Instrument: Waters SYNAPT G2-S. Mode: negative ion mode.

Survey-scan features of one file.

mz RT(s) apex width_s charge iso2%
503.181 409 1.1e4 20 - -
367.134 409 9.1e3 20 - -
249.109 409 5.4e3 12 - -
271.152 409 4.8e3 29 - -
407.273 409 4.8e3 32 - -
169.122 409 4.4e3 41 - -
443.185 409 3.1e3 66 - -
519.307 409 2.6e3 29 - -
232.057 409 2.6e3 25 - -
348.178 409 2.6e3 25 - -
419.185 409 2.5e3 29 - -
331.172 414 3.8e5 17 - -
613.348 414 1.9e5 17 - -
567.307 414 1.1e5 13 1 -
298.142 414 7.2e4 17 - -
446.284 414 2.1e4 17 - -
495.215 414 1.8e4 17 1 -
565.291 414 1.3e4 17 1 -
251.126 414 8.4e3 13 - -
431.221 414 8.2e3 25 - -
511.210 414 7.3e3 20 - -
499.283 414 5.3e3 17 - -
493.234 414 4.4e3 20 - -
239.127 414 3.0e3 20 - -
417.206 417 1.3e5 22 1 -
461.232 417 1.1e5 12 1 -
624.326 417 6.1e4 22 - -
379.134 417 5.0e4 12 - -
511.282 417 3.4e4 17 - -
345.150 417 3.3e4 17 1 -
583.301 417 3.3e4 13 - -
415.191 417 2.7e4 29 1 -
367.153 417 2.5e4 20 - -
583.265 417 2.5e4 17 - -
391.192 417 2.4e4 17 1 -
439.188 417 1.4e4 22 1 -
483.212 417 1.3e4 17 - -
497.267 417 9.3e3 17 1 -
287.608 417 9.0e3 22 2 -
280.619 417 7.9e3 42 2 -
491.221 417 4.2e3 24 - -
405.243 417 3.7e3 20 - -
447.120 417 2.8e3 25 - -
401.211 417 2.6e3 37 - -
299.183 417 2.5e3 63 - -
528.254 422 8.4e5 17 1 7
550.235 422 8.6e4 22 - -
627.362 422 2.7e4 17 1 -
552.236 422 7.7e3 17 - -
229.142 422 5.6e3 17 - -
493.198 422 5.4e3 17 - -
495.250 422 4.3e3 17 - -
238.075 422 3.9e3 25 - -
485.229 422 3.0e3 71 - -
279.121 422 2.6e3 29 - -
465.241 426 7.7e5 12 1 -
533.226 426 4.4e4 25 1 -
611.331 426 1.2e4 24 - -
455.221 426 7.8e3 29 1 -
539.275 426 7.1e3 17 - -
241.142 426 5.9e3 20 - -
625.344 426 5.4e3 32 - -
444.267 426 3.1e3 29 - -
183.138 426 2.8e3 37 - -
253.142 426 2.6e3 41 - -
517.290 426 2.6e3 46 - -
245.064 426 2.5e3 29 - -
369.168 430 9.8e4 16 - -
371.165 430 1.6e4 12 - -
487.244 430 1.2e4 16 - -
455.183 430 5.1e3 12 - -
514.291 430 3.7e3 17 - -
405.257 430 3.1e3 24 - -
433.236 430 2.6e3 29 - -
457.235 430 2.5e3 44 1 -
381.149 434 3.3e6 12 1 -
175.023 434 4.5e5 17 1 1
113.024 434 2.8e5 17 1 -
471.233 434 1.8e5 12 1 8
193.033 434 1.1e5 17 - -
448.298 434 1.1e5 25 - -
510.242 434 9.6e4 12 1 -
205.121 434 4.3e4 17 - -
449.134 434 3.6e4 20 - -
131.034 434 1.9e4 17 - -
133.013 434 1.7e4 20 - -
607.334 434 1.5e4 17 - -
463.246 434 1.4e4 29 - -
157.013 434 8.8e3 17 - -
103.003 434 6.6e3 20 - -
446.282 438 7.8e5 24 - -
489.260 438 1.0e5 16 1 -
419.220 438 7.1e4 24 1 23
515.272 438 1.3e4 16 1 -
224.060 438 8.7e3 32 2 -
441.203 438 8.7e3 16 1 -
443.221 438 4.7e3 44 1 -
553.286 438 4.3e3 24 - -
367.170 438 3.3e3 17 - -
353.228 438 2.6e3 49 - -
333.186 438 2.6e3 29 - -
567.306 442 8.4e4 13 1 -
589.288 442 1.2e4 41 - -
431.220 442 9.0e3 17 - -
315.177 442 4.5e3 25 - -
255.157 442 3.7e3 17 1 -
447.251 442 2.8e3 40 1 -
469.234 442 2.5e3 29 - -
445.236 446 7.1e3 41 1 -
471.251 446 6.5e3 21 1 -
493.272 446 5.8e3 17 - -
427.207 446 4.6e3 17 - -
433.273 446 2.7e3 24 - -
512.260 451 1.7e6 13 1 7
535.244 451 4.4e4 17 1 2
395.201 451 3.2e4 17 1 -
411.196 451 7.1e3 17 1 -
453.204 451 6.3e3 17 - -
463.188 451 3.0e3 17 1 -
591.342 454 6.4e3 17 - -
491.278 454 4.1e3 24 - -
507.215 459 1.6e4 25 - -
473.266 459 3.7e3 15 1 -
381.223 459 3.3e3 15 1 -
279.611 463 7.0e3 28 2 -
325.180 466 2.1e4 33 1 7
293.175 466 8.6e3 20 1 -
288.616 471 1.8e4 40 2 -
397.217 474 2.6e4 13 1 -
465.203 474 4.0e3 13 1 -
447.230 487 5.2e3 15 - -
449.246 502 6.8e4 16 - -
339.195 547 1.7e4 40 1 7
299.255 547 1.5e4 12 1 -
367.241 547 2.4e3 12 - -
311.198 555 5.3e3 16 - -
337.201 558 2.7e3 35 1 -
116.928 572 1.5e4 181 - -
265.146 575 4.7e4 28 1 5
327.124 575 7.4e3 17 - -
271.226 575 2.8e3 28 - -
297.150 579 6.5e3 48 1 6
134.894 592 2.7e3 249 - -
355.153 607 1.5e5 12 - -
144.923 615 5.3e3 133 1 -
100.933 623 7.5e3 161 - -
409.305 640 6.5e3 13 1 -
383.184 643 6.4e4 12 - -
321.170 712 5.7e3 36 1 7
309.170 760 2.7e3 28 1 -
311.165 764 1.5e4 56 1 -
264.931 792 6.9e3 148 1 10
416.876 792 4.2e3 124 1 19
348.891 792 3.8e3 156 - -
500.835 792 3.4e3 124 - -
804.724 792 3.4e3 28 1 48
652.778 792 3.1e3 24 1 32
584.793 792 2.5e3 137 1 33
248.958 797 2.7e4 20 1 -
112.985 797 2.3e4 28 1 1
316.943 797 1.8e4 15 1 -
384.929 797 9.8e3 15 - -
332.917 797 9.7e3 28 1 9
180.972 797 8.9e3 20 - -
468.888 797 8.1e3 15 - -
400.902 797 7.6e3 20 1 -
536.873 797 7.2e3 15 - -
484.861 797 6.1e3 24 1 21
620.832 797 6.1e3 15 - -
552.847 797 5.8e3 20 - -
704.791 797 5.4e3 12 - -
788.750 797 5.2e3 17 1 35
636.805 797 5.1e3 20 - -
840.761 797 4.9e3 15 - -
568.820 797 4.3e3 40 - -
720.763 797 3.7e3 20 - -
452.914 800 8.2e3 12 - -
604.858 800 6.1e3 15 - -
520.899 800 4.2e3 12 - -
588.885 800 3.7e3 12 - -
134.865 809 2.8e3 17 - -
116.928 812 3.6e4 16 - -
160.841 812 2.1e4 16 - -
162.838 812 1.8e4 16 - -
125.873 812 5.1e3 12 - -
117.928 812 3.6e3 16 - -
421.218 812 3.1e3 16 - -
127.870 812 3.1e3 12 - -
280.618 817 8.3e3 16 2 -
145.930 825 1.6e4 36 1 1
239.901 825 8.8e3 64 1 -
235.924 825 8.3e3 36 1 4
101.941 825 5.5e3 36 - -
151.923 825 3.6e3 44 - -
352.849 828 6.7e3 28 1 -
420.834 828 3.8e3 31 1 5
356.825 828 3.1e3 28 - -
